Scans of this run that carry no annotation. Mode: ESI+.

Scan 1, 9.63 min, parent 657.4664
mz,intensity
89.0648,35
99.0845,38
115.0791,35
117.0952,100
133.0897,46
157.1261,40
175.1360,72
363.2009,35
389.2526,64
447.2941,83
505.3372,64
537.3249,33
563.3753,61
595.3660,33
621.4200,47
653.4107,44
654.0968,34
654.4301,37

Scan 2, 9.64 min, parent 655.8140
mz,intensity
99.0844,33
117.0949,100
133.0894,45
157.1252,36
175.1364,68
233.1785,40
363.1983,33
389.2516,63
421.2433,36
447.2939,80
454.2860,36
505.3347,69
563.3774,65
595.3682,33
621.4182,55
653.4183,74
653.7623,63
654.0978,59

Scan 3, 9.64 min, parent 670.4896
mz,intensity
117.0947,54
133.0902,22
157.1243,17
175.1355,34
233.1768,17
313.1999,19
349.1844,23
389.2493,40
418.2569,18
447.2916,51
505.3297,43
523.3080,16
563.3749,49
621.4130,36
639.3935,25
668.1034,84
668.4382,100
668.7731,73

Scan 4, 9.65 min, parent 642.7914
mz,intensity
87.0488,35
89.0640,37
99.0845,43
115.0792,38
117.0950,97
133.0903,54
157.1259,56
175.1365,90
233.1770,37
389.2515,71
447.2929,74
505.3354,79
551.3414,41
563.3731,51
621.4161,50
639.4199,100
639.6670,39
639.7588,52

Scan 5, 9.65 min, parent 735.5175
mz,intensity
87.0486,36
99.0846,62
115.0794,45
117.0946,100
133.0899,91
157.1264,44
166.0939,26
175.1358,80
177.1162,44
233.1779,45
377.2172,26
419.2622,25
447.2903,26
637.4111,28
651.4276,27
681.4410,25
732.1458,43
732.4823,49

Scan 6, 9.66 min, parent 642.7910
mz,intensity
89.0645,38
99.0854,33
115.0798,36
117.0951,100
133.0893,37
157.1264,40
175.1362,73
233.1772,32
377.2159,32
389.2534,63
432.2747,38
447.2935,84
491.3199,38
505.3345,67
563.3774,62
609.3815,38
621.4193,64
639.4190,51

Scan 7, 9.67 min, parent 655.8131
mz,intensity
99.0850,29
117.0952,67
133.0889,31
157.1246,32
175.1364,55
233.1775,32
313.2018,33
389.2530,67
396.2430,28
421.2413,27
447.2943,83
483.3050,28
505.3358,62
563.3781,51
621.4202,48
653.4251,100
653.7645,96
654.0970,77

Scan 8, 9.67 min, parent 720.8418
mz,intensity
87.0493,35
89.0645,29
99.0849,48
115.0790,39
117.0953,100
133.0895,58
157.1248,42
175.1367,82
177.1157,39
233.1772,40
419.2622,28
579.3707,27
593.3842,26
623.4029,29
651.4306,33
717.4731,46
717.8090,58
718.1438,44

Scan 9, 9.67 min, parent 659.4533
mz,intensity
117.0952,67
175.1362,57
233.1777,30
313.1999,32
367.2232,34
389.2522,84
396.2425,31
421.2408,30
425.2644,35
447.2944,100
454.2840,43
483.3039,33
505.3365,74
512.3259,33
563.3788,67
595.3647,34
621.4179,56
653.4064,48

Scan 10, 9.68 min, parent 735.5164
mz,intensity
89.0646,34
99.0848,54
115.0799,46
117.0945,100
133.0892,75
157.1252,41
175.1363,91
177.1161,45
233.1791,43
447.2931,39
505.3330,33
563.3788,36
621.4183,38
665.4462,30
679.4626,31
731.8124,59
732.1499,63
732.4843,54

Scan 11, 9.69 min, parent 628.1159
mz,intensity
99.0847,36
115.0797,34
117.0950,91
157.1259,35
175.1359,72
233.1793,31
331.2129,32
389.2526,64
391.2308,33
419.2621,34
447.2938,100
449.2728,45
505.3340,58
507.3186,34
563.3768,59
621.4171,50
624.7504,36
625.4178,34

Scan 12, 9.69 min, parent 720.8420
mz,intensity
87.0484,36
89.0644,25
99.0850,42
115.0799,26
117.0955,100
133.0901,53
157.1257,35
175.1366,85
177.1172,33
233.1775,42
389.2475,25
447.2922,29
505.3304,27
621.4169,27
637.4130,22
709.4722,21
717.4776,40
717.8065,49

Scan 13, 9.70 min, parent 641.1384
mz,intensity
99.0850,35
117.0949,85
175.1364,68
377.2167,34
389.2521,72
432.2747,35
435.2564,42
447.2932,100
461.2934,37
493.2983,42
505.3350,74
563.3777,79
609.3825,42
621.4210,66
638.7534,88
639.0856,100
639.1662,33
639.4233,85

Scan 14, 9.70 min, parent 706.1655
mz,intensity
89.0647,37
99.0856,43
115.0794,31
117.0952,100
133.0901,59
157.1252,47
175.1364,77
177.1154,30
233.1769,42
419.2640,29
463.2862,29
477.3048,30
535.3478,34
637.4128,34
681.4410,31
702.7987,53
703.1324,71
703.4663,39

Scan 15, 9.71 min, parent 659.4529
mz,intensity
117.0949,84
175.1366,62
233.1776,34
331.2112,36
363.2022,35
380.2499,37
389.2520,81
396.2409,39
409.2681,34
425.2622,39
447.2933,100
454.2835,38
483.3032,44
505.3351,90
541.3469,39
563.3766,70
621.4187,66
653.4094,56

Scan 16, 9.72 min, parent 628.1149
mz,intensity
99.0850,29
117.0954,80
175.1363,62
233.1762,29
313.2009,32
331.2118,30
333.1897,30
389.2509,73
391.2309,45
447.2943,100
449.2750,47
468.2992,31
505.3344,75
507.3171,38
563.3770,63
565.3572,46
621.4189,64
623.3986,40

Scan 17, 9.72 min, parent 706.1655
mz,intensity
87.0494,29
89.0644,27
99.0843,30
115.0795,44
117.0952,100
133.0898,58
157.1251,42
175.1362,92
233.1774,38
389.2505,34
419.2630,30
447.2856,31
505.3287,28
563.3754,29
681.4369,27
702.7962,48
703.1321,61
703.4651,31

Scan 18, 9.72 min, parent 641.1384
mz,intensity
117.0957,28
133.0908,11
175.1355,21
313.2019,12
331.2095,11
377.2169,15
389.2515,25
403.2500,12
432.2711,13
447.2941,28
461.2939,12
505.3349,29
563.3766,24
609.3837,14
621.4169,16
638.7544,84
639.0869,100
639.4233,62

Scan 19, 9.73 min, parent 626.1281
mz,intensity
117.0950,91
175.1363,66
233.1776,41
333.1914,37
389.2522,84
391.2322,46
439.2812,46
447.2922,100
449.2735,44
468.2990,48
505.3350,88
507.3138,38
563.3761,83
565.3561,46
621.4191,63
623.3986,51
624.0787,60
624.4098,85

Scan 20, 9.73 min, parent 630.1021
mz,intensity
117.0951,60
175.1357,57
313.2029,31
331.2113,34
380.2501,34
389.2530,90
391.2309,43
409.2679,31
410.2593,36
439.2821,40
447.2937,100
449.2745,35
468.3012,38
505.3343,65
563.3776,52
565.3578,37
621.4197,61
623.4018,41

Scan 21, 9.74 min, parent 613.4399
mz,intensity
99.0848,31
117.0953,75
133.0902,24
157.1264,28
175.1367,53
313.2019,32
347.2064,26
389.2536,66
405.2480,41
446.2874,27
447.2943,100
463.2923,36
475.3066,28
504.3315,25
505.3373,56
521.3314,32
563.3781,65
579.3740,37

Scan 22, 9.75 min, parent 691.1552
mz,intensity
87.0488,30
89.0641,31
99.0855,33
115.0799,38
117.0947,96
133.0898,61
157.1264,48
175.1367,100
177.1162,32
233.1780,35
419.2657,35
447.2915,32
651.4313,30
681.4398,31
687.7850,30
688.1226,62
688.4567,57
688.7971,46

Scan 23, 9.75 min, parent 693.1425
mz,intensity
87.0491,40
99.0852,46
115.0791,43
117.0952,100
133.0895,62
157.1258,43
175.1362,73
177.1159,50
389.2503,48
403.2521,38
419.2617,39
447.2900,60
468.3001,35
505.3333,58
563.3726,47
593.3895,34
621.4191,36
651.4330,42

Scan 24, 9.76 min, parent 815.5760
mz,intensity
117.0952,6
157.1080,4
157.1253,3
175.1369,6
186.1276,5
233.1780,3
389.2528,7
447.2952,9
505.3368,9
563.3780,9
564.3818,3
621.4204,8
622.4216,3
679.4619,8
680.4626,3
737.5056,6
795.5446,4
815.5638,100

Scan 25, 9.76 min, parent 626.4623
mz,intensity
117.0950,34
175.1363,30
313.2022,22
331.2119,17
389.2535,40
391.2317,17
410.2595,18
447.2945,44
449.2729,19
505.3360,39
507.3145,20
563.3779,28
565.3606,19
621.4191,29
623.4015,24
624.0782,92
624.4135,100
624.7479,58

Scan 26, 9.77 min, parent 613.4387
mz,intensity
117.0954,65
133.0894,31
157.1256,26
175.1362,46
313.2002,30
331.2132,30
347.2069,39
388.2454,29
389.2524,100
405.2481,46
417.2674,32
446.2871,33
447.2937,98
463.2884,49
505.3367,77
521.3314,40
563.3768,59
579.3706,43

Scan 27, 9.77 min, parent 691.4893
mz,intensity
87.0485,28
99.0843,32
115.0795,33
117.0950,100
133.0900,52
157.1259,45
175.1360,71
233.1786,40
349.1872,34
389.2496,55
447.2901,68
505.3333,72
563.3686,47
621.4172,46
639.3942,32
679.4588,50
688.1227,47
688.4582,37

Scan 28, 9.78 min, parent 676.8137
mz,intensity
99.0844,49
115.0797,53
117.0952,100
133.0897,52
157.1260,64
175.1360,88
233.1776,50
419.2618,39
447.2939,39
463.2889,38
477.3033,36
505.3320,39
563.3772,39
621.4166,37
651.4300,48
673.4481,75
673.7810,74
674.1157,45

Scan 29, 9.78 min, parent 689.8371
mz,intensity
99.0851,29
117.0948,79
133.0896,34
157.1259,42
175.1366,59
233.1774,31
349.1863,28
389.2494,51
407.2285,25
447.2925,58
476.2986,26
505.3322,60
563.3707,47
621.4171,44
679.4608,42
687.4538,77
687.7864,100
688.1214,73

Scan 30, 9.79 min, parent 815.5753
mz,intensity
117.0951,6
157.1077,4
157.1236,3
175.1363,6
186.1273,5
233.1779,3
331.2113,3
389.2529,7
447.2943,8
505.3356,9
563.3768,8
621.4208,8
622.4215,3
679.4603,7
680.4632,3
737.5021,5
795.5452,4
815.5631,100

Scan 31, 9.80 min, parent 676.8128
mz,intensity
87.0491,32
89.0643,32
99.0849,44
115.0794,36
117.0942,100
133.0898,41
157.1255,42
175.1362,78
233.1787,42
389.2532,48
433.2785,27
447.2944,68
505.3347,54
563.3760,52
621.4181,47
653.4086,28
673.4456,40
673.7812,40

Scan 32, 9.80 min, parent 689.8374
mz,intensity
99.0851,26
117.0950,64
133.0889,27
157.1258,24
175.1359,54
233.1775,24
349.1855,30
389.2507,55
407.2261,25
447.2914,71
505.3299,64
563.3741,54
621.4190,55
639.3942,24
679.4587,42
687.4531,86
687.7858,100
688.1213,77

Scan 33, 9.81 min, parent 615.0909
mz,intensity
117.0952,67
175.1371,42
313.1990,35
331.2118,27
347.2039,25
388.2445,43
389.2521,100
405.2451,40
417.2675,34
438.2913,27
446.2893,37
447.2935,94
463.2883,46
475.3064,36
504.3275,25
505.3334,71
521.3327,37
563.3773,75

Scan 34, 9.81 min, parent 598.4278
mz,intensity
117.0950,77
175.1362,41
186.1283,31
331.2113,33
361.2200,41
389.2527,80
409.2646,31
419.2637,58
424.2737,37
447.2935,100
453.2985,30
477.3025,44
482.3132,30
505.3356,79
535.3488,42
563.3789,43
593.3875,60
595.3920,30

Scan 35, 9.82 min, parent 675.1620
mz,intensity
99.0850,37
117.0948,100
133.0898,48
157.1262,45
175.1358,79
233.1772,47
363.2008,36
389.2521,55
447.2940,85
483.3054,37
505.3354,68
563.3774,63
595.3651,35
621.4200,57
653.4089,37
672.7754,70
673.1108,81
673.4497,74

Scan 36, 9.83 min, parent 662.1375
mz,intensity
87.0490,33
89.0640,31
99.0848,46
115.0794,34
117.0950,100
133.0895,46
157.1261,39
175.1362,72
233.1778,39
389.2517,45
419.2628,34
447.2938,69
505.3328,61
563.3759,48
621.4192,46
651.4290,33
658.7711,38
659.1049,49

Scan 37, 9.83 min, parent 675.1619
mz,intensity
117.0948,84
133.0890,38
157.1252,41
175.1363,69
233.1759,35
363.2005,36
389.2517,64
425.2636,36
447.2939,85
483.3033,39
505.3356,73
512.3253,33
563.3754,66
621.4189,47
653.4096,40
672.7758,100
673.1126,98
673.4453,83

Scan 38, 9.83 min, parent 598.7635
mz,intensity
117.0945,59
175.1361,45
313.1981,36
331.2131,28
361.2202,52
389.2528,88
395.2527,30
419.2617,52
424.2739,38
447.2953,100
448.2948,28
453.2987,41
477.3017,42
482.3159,36
505.3344,60
535.3456,44
563.3753,64
593.3853,58

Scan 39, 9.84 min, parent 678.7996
mz,intensity
117.0949,76
175.1366,60
313.2014,32
367.2217,34
389.2513,66
396.2420,42
409.2686,33
421.2416,35
425.2631,44
447.2932,100
454.2826,43
483.3050,47
505.3343,69
512.3253,44
541.3489,32
563.3762,79
621.4176,55
653.4076,44

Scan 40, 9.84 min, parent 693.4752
mz,intensity
117.0953,68
133.0892,27
175.1363,53
233.1782,30
313.2007,28
331.2052,28
349.1849,34
389.2495,88
418.2532,29
438.2898,27
447.2865,100
476.2997,38
505.3316,90
563.3729,77
564.3757,27
621.4165,59
639.3904,30
679.4549,54

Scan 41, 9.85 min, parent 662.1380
mz,intensity
87.0485,37
99.0846,36
117.0951,100
133.0893,37
157.1260,39
175.1364,81
233.1771,39
377.2169,42
389.2529,70
432.2731,41
435.2570,35
447.2935,94
461.2924,36
505.3345,76
551.3391,37
563.3766,73
609.3825,41
621.4177,69

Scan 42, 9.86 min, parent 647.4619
mz,intensity
89.0644,42
99.0848,41
115.0792,43
117.0949,100
157.1254,49
175.1358,93
233.1772,39
389.2520,66
419.2635,41
447.2937,78
477.3026,47
505.3343,53
507.3128,36
563.3752,48
593.3914,44
621.4171,63
644.0966,51
644.4359,75

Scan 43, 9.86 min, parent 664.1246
mz,intensity
117.0950,84
133.0898,34
175.1359,61
313.2011,35
374.2295,35
377.2157,40
380.2462,35
389.2520,65
403.2506,38
432.2708,53
447.2939,100
461.2920,54
490.3132,44
505.3352,82
519.3353,38
563.3757,67
609.3824,44
621.4192,65

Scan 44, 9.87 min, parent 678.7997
mz,intensity
117.0946,74
133.0891,36
175.1366,50
313.2004,34
363.2005,37
389.2527,85
396.2416,40
409.2682,37
425.2633,59
447.2935,100
454.2836,45
483.3062,45
505.3353,83
512.3251,37
541.3458,36
563.3766,68
621.4165,67
653.4111,38

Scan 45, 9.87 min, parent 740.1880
mz,intensity
87.0485,31
89.0644,24
99.0849,52
115.0794,49
117.0951,100
133.0893,52
157.1253,44
175.1363,79
177.1162,34
233.1770,50
419.2633,25
447.2929,25
505.3290,27
651.4230,25
736.4841,39
736.8171,53
737.1551,42
737.4925,47

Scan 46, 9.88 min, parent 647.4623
mz,intensity
99.0852,50
117.0949,91
133.0900,38
157.1246,39
175.1357,87
233.1775,43
389.2533,73
391.2314,42
447.2933,100
449.2740,46
497.3238,35
505.3348,71
507.3160,34
563.3762,77
565.3551,43
621.4191,59
623.3975,48
644.4321,38

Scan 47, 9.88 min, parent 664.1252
mz,intensity
117.0948,80
151.0884,39
175.1363,62
331.2111,38
377.2160,44
389.2533,88
403.2504,41
409.2683,38
432.2715,65
435.2593,39
447.2936,100
461.2924,56
490.3120,37
505.3349,91
519.3323,40
563.3771,69
609.3844,48
621.4163,73

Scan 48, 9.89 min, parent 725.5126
mz,intensity
87.0490,26
99.0844,36
115.0795,29
117.0951,100
133.0901,52
157.1257,45
175.1364,65
233.1787,33
405.2473,22
419.2634,27
593.3864,22
637.4108,23
651.4288,22
695.4550,27
722.1423,41
722.4793,62
722.8149,36
723.4818,28

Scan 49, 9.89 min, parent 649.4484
mz,intensity
117.0949,11
175.1364,6
313.2013,5
381.2388,5
389.2528,11
391.2315,6
409.2697,5
410.2607,6
439.2809,7
447.2942,13
449.2741,5
468.3016,6
505.3367,11
526.3447,5
563.3783,9
621.4172,8
623.4000,5
649.4387,100

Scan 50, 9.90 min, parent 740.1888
mz,intensity
99.0845,39
115.0799,37
117.0952,100
133.0902,47
157.1254,47
175.1364,61
177.1160,31
233.1790,40
389.2530,37
447.2937,36
505.3346,38
563.3752,41
621.4179,38
679.4598,38
736.4847,56
736.8206,64
737.1548,55
737.4922,49

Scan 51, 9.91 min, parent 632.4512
mz,intensity
99.0849,34
117.0949,89
157.1260,33
175.1367,66
233.1786,38
347.2051,37
389.2528,64
405.2470,41
433.2789,33
447.2945,100
463.2886,49
475.3092,39
505.3352,71
521.3299,40
563.3781,67
579.3719,38
621.4194,57
629.4225,35

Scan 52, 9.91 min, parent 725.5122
mz,intensity
87.0489,35
89.0640,36
99.0843,46
115.0792,41
117.0957,100
133.0904,65
157.1259,56
175.1364,73
177.1167,44
233.1780,44
389.2482,37
447.2929,39
505.3332,43
621.4194,41
721.8101,44
722.1451,72
722.4781,65
722.8115,35

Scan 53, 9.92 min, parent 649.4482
mz,intensity
117.0949,10
175.1364,7
381.2390,5
389.2531,11
391.2321,5
409.2675,5
410.2592,6
438.2895,5
439.2804,8
447.2951,14
449.2757,6
468.3008,6
497.3226,6
505.3362,10
563.3771,10
621.4189,9
623.3979,6
649.4390,100

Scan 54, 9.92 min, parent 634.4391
mz,intensity
117.0950,83
175.1359,61
388.2447,46
389.2521,82
405.2456,53
417.2656,42
446.2865,58
447.2927,100
463.2879,45
475.3087,40
505.3370,93
521.3318,39
563.3790,76
579.3729,44
621.4173,56
631.4116,42
631.6639,54
631.9155,44

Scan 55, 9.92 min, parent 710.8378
mz,intensity
87.0495,32
99.0849,42
115.0788,38
117.0949,100
133.0897,45
157.1263,50
175.1364,91
233.1785,36
405.2482,33
419.2621,36
447.2927,35
477.3061,32
535.3447,30
651.4311,34
695.4559,31
707.4717,76
707.8040,74
708.1401,46

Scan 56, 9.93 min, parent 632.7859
mz,intensity
115.0804,36
117.0950,86
157.1256,37
175.1365,58
388.2460,37
389.2531,83
405.2479,52
409.2703,36
417.2661,46
446.2872,38
447.2962,100
463.2897,52
504.3282,34
505.3347,88
521.3315,38
563.3777,74
579.3744,42
621.4193,78

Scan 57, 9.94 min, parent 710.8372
mz,intensity
87.0496,37
99.0852,47
115.0795,40
117.0954,100
133.0901,53
157.1262,55
175.1362,79
177.1159,36
233.1767,43
389.2493,39
447.2889,40
505.3292,44
563.3718,41
621.4174,33
679.4590,31
707.4678,52
707.8077,70
708.1385,32

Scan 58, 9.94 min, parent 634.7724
mz,intensity
117.0953,9
175.1365,6
313.2010,4
388.2455,6
389.2531,11
405.2471,7
417.2656,7
446.2853,7
447.2946,14
463.2872,6
475.3081,5
504.3290,5
505.3351,11
521.3345,4
563.3793,9
579.3740,5
621.4191,9
634.7637,100

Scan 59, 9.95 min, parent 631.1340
mz,intensity
117.0953,69
133.0903,32
175.1368,64
347.2070,30
388.2464,34
389.2527,83
405.2464,47
409.2696,35
417.2665,38
446.2862,34
447.2936,100
463.2910,29
475.3088,30
505.3368,80
521.3310,37
563.3779,64
579.3744,50
621.4210,65

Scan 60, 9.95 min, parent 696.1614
mz,intensity
87.0492,42
89.0644,32
99.0852,34
117.0949,100
133.0894,52
157.1262,48
175.1364,80
233.1774,45
417.2642,33
447.2936,34
463.2885,30
521.3313,31
637.4160,34
651.4311,34
681.4383,37
692.7963,62
693.1301,83
693.4632,54

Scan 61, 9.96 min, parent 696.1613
mz,intensity
99.0848,53
115.0798,41
117.0953,100
133.0904,42
157.1263,55
175.1364,87
233.1770,38
419.2625,34
447.2940,39
505.3366,35
535.3494,33
593.3881,37
621.4203,33
651.4306,37
681.4417,33
692.7916,55
693.1299,66
693.4626,38

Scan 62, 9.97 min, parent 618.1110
mz,intensity
117.0951,85
175.1365,55
313.1995,34
331.2119,37
361.2219,43
371.2411,29
389.2527,94
395.2528,36
419.2621,64
424.2768,42
447.2941,94
453.2950,29
477.3037,65
482.3141,30
505.3358,100
535.3481,43
563.3787,72
593.3867,56

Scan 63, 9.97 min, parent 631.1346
mz,intensity
117.0953,68
175.1362,59
233.1776,36
347.2062,32
388.2457,33
389.2531,84
405.2480,46
417.2674,41
446.2878,46
447.2929,100
463.2906,47
475.3076,36
504.3270,36
505.3360,78
521.3317,45
563.3794,62
579.3706,46
621.4220,68

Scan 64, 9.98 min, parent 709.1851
mz,intensity
99.0843,33
117.0952,90
133.0896,36
157.1254,34
175.1361,67
233.1776,37
389.2497,52
407.2265,31
447.2903,66
476.2984,29
505.3298,68
563.3744,65
621.4161,54
679.4606,44
697.4357,36
706.8006,94
707.1340,100
707.4717,86

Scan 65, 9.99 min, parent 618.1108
mz,intensity
117.0949,65
157.1263,31
175.1363,51
313.2010,33
331.2120,31
361.2211,44
371.2430,28
389.2524,84
419.2635,61
424.2755,40
447.2950,100
453.2966,27
477.3037,47
482.3182,33
505.3362,83
535.3469,40
563.3763,65
593.3862,46

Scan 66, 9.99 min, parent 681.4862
mz,intensity
99.0846,38
115.0792,39
117.0953,100
133.0901,42
157.1263,48
175.1357,81
389.2518,42
419.2619,52
447.2917,52
477.3036,40
535.3460,38
593.3886,41
651.4304,39
678.1198,73
678.4529,85
678.7922,43
679.1956,52
679.4495,75

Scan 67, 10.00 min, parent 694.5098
mz,intensity
99.0847,38
115.0792,34
117.0951,100
133.0898,41
157.1257,39
175.1366,78
233.1772,42
389.2522,52
425.2660,31
447.2926,58
505.3369,48
563.3791,47
621.4182,48
653.4095,35
679.4603,54
692.1221,73
692.4576,79
692.7935,78

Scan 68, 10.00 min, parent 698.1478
mz,intensity
99.0843,43
117.0955,88
133.0892,46
157.1258,44
175.1362,75
389.2535,69
396.2437,40
409.2692,43
425.2646,54
447.2943,100
454.2838,41
483.3062,50
505.3362,78
512.3263,43
563.3775,70
621.4202,65
653.4106,44
679.4597,68

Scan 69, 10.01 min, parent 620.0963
mz,intensity
117.0949,6
175.1361,6
361.2223,5
366.2316,5
389.2531,10
395.2550,5
419.2626,6
424.2747,6
424.7748,4
447.2935,12
453.2957,5
477.3062,5
482.3142,5
505.3349,10
535.3456,4
563.3781,8
593.3893,5
620.0878,100

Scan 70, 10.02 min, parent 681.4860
mz,intensity
87.0492,41
99.0847,45
115.0791,33
117.0950,100
133.0896,50
157.1258,49
175.1361,90
233.1771,37
389.2529,47
447.2933,80
491.3189,33
505.3355,61
563.3736,52
621.4193,55
667.4224,37
678.1177,39
678.4531,51
679.4582,72

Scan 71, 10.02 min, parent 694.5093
mz,intensity
117.0947,87
133.0900,33
175.1364,66
233.1772,38
363.1995,30
389.2525,57
447.2940,69
454.2834,31
483.3041,35
505.3333,58
563.3762,54
595.3658,31
621.4183,50
653.4079,33
679.4612,52
692.1232,83
692.4566,100
692.7911,77

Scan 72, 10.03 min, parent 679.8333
mz,intensity
117.0949,100
133.0899,49
157.1257,47
175.1360,78
233.1771,49
389.2524,70
432.2731,44
447.2942,77
461.2925,38
490.3103,39
505.3348,78
519.3314,37
563.3762,74
621.4158,52
667.4234,47
677.4456,59
677.7836,63
678.1161,69

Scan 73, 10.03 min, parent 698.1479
mz,intensity
99.0844,37
117.0949,74
133.0901,37
175.1361,53
363.1995,37
389.2523,73
396.2426,36
409.2684,43
425.2635,47
447.2934,100
454.2844,49
483.3041,49
505.3348,64
512.3267,39
563.3759,64
621.4182,84
653.4084,46
679.4580,62

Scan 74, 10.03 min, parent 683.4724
mz,intensity
117.0951,91
133.0894,44
175.1358,61
389.2526,77
403.2503,55
432.2730,61
433.2770,44
438.2885,44
447.2937,100
461.2921,65
490.3116,57
505.3338,83
519.3322,52
548.3553,48
563.3773,85
621.4178,72
667.4235,50
679.4582,73

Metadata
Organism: Mus musculus
Mass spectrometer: impact
Infection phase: post
Latitude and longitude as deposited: 32.84 N, 117.26 W
Time: day 3 post-infection
Extract: 50% methanol
Method: LC-MS C18 positive ESI, maXis Impact
Material: feces
Treatment: uninfected control
Health: healthy
Tags: Chagas, fecal, Trypanosoma cruzi
